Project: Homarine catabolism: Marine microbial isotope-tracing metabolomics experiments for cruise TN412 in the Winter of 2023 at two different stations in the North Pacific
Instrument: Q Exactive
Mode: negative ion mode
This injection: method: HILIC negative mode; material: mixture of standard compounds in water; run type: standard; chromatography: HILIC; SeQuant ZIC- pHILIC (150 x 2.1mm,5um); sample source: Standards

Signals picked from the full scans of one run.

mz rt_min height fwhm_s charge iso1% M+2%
143.070 11.81 6.4e4 16 - - -
238.949 11.84 4.7e4 52 - - -
93.033 11.85 3.3e5 5 - - -
132.056 11.85 3.2e5 5 - - -
105.045 11.85 1.9e5 6 - - -
81.045 11.85 1.5e5 7 - - -
120.056 11.85 1.4e5 7 - - -
131.035 11.85 1.3e5 4 - - -
163.062 11.85 1.3e5 5 - - -
133.051 11.85 9.2e4 5 - - -
107.024 11.85 9.1e4 6 - - -
108.019 11.85 7.8e4 7 - - -
121.040 11.85 6.9e4 5 - - -
186.078 11.85 6.9e4 6 - - -
189.078 11.85 6.7e4 4 - - -
162.067 11.85 6.1e4 6 - - -
144.056 11.85 6.1e4 6 - - -
177.078 11.85 5.9e4 6 - - -
116.024 11.85 5.3e4 7 - - -
149.046 11.85 4.8e4 6 - - -
134.071 11.85 4.5e4 6 - - -
65.013 11.87 3.5e5 4 - - -
92.024 11.87 2.7e5 4 - - -
68.013 11.87 2.7e5 5 - - -
82.029 11.87 2.3e5 4 - - -
145.051 11.87 2.1e5 4 - - -
136.051 11.87 1.9e5 4 - - -
66.008 11.87 1.6e5 6 - - -
134.035 11.87 1.4e5 5 - - -
110.035 11.87 1.3e5 12 - - -
65.997 11.87 1.2e5 6 - - -
95.024 11.87 1.2e5 5 - - -
111.055 11.87 1.1e5 5 - - -
138.066 11.87 1.0e5 6 - - -
124.051 11.87 9.6e4 6 - - -
150.066 11.87 9.5e4 6 - - -
171.067 11.87 8.2e4 6 - - -
69.008 11.87 7.1e4 6 - - -
127.050 11.87 6.7e4 15 - - -
114.019 11.87 5.7e4 22 - - -
96.008 11.87 5.4e4 12 - - -
67.029 11.87 5.3e4 6 - - -
96.056 11.87 5.3e4 6 - - -
175.062 11.87 5.2e4 7 - - -
137.035 11.87 4.7e4 5 - - -
174.048 11.88 8.7e4 13 - - -
168.015 11.88 4.6e4 8 - - -
61.036 11.90 7.0e4 5 - - -
141.001 11.90 6.5e4 8 - - -
93.033 11.91 4.1e5 5 1 7 -
165.019 11.91 7.9e4 18 - - -
111.044 11.91 6.9e4 12 - - -
155.034 11.91 6.0e4 11 - - -
61.017 11.93 1.5e5 6 - - -
103.998 11.94 7.3e4 67 - - -
213.025 11.94 4.4e4 11 - - -
61.017 11.96 3.0e5 7 - - -
137.023 11.96 1.1e5 14 - - -
131.045 12.00 2.7e5 15 - - -
82.029 12.00 1.2e5 10 - - -
107.043 12.00 1.2e5 7 - - -
141.055 12.04 8.6e4 9 - - -
185.045 12.05 6.6e4 14 - - -
97.065 12.05 6.5e4 19 - - -
61.004 12.05 5.9e4 6 - - -
113.035 12.05 5.4e4 13 - - -
109.040 12.07 4.8e5 6 - - -
132.056 12.07 3.7e5 4 - - -
91.029 12.07 3.3e5 6 - - -
65.013 12.07 2.9e5 4 - - -
92.024 12.07 2.0e5 8 - - -
121.051 12.07 1.9e5 6 - - -
145.051 12.07 1.8e5 10 - - -
120.056 12.07 1.8e5 6 - - -
68.013 12.07 1.7e5 15 - - -
136.051 12.07 1.7e5 7 - - -
148.051 12.07 1.6e5 9 - - -
105.045 12.07 1.6e5 6 - - -
122.035 12.07 1.5e5 7 - - -
90.009 12.07 1.5e5 8 - - -
171.067 12.07 1.4e5 6 - - -
131.035 12.07 1.3e5 7 - - -
134.035 12.07 1.2e5 11 - - -
118.040 12.07 1.2e5 7 - - -
157.051 12.07 1.1e5 6 - - -
66.008 12.07 1.1e5 6 - - -
93.008 12.07 1.0e5 6 - - -
133.051 12.07 1.0e5 6 - - -
150.066 12.07 9.7e4 6 - - -
110.035 12.07 8.5e4 14 - - -
162.067 12.07 8.0e4 6 - - -
186.078 12.07 7.6e4 8 - - -
65.997 12.07 6.8e4 9 - - -
172.062 12.07 6.8e4 6 - - -
202.073 12.07 6.0e4 6 - - -
189.078 12.07 5.2e4 5 - - -
149.046 12.07 5.1e4 8 - - -
161.046 12.07 5.0e4 9 - - -
61.005 12.08 5.3e4 11 - - -
78.958 12.10 1.4e5 14 - - -
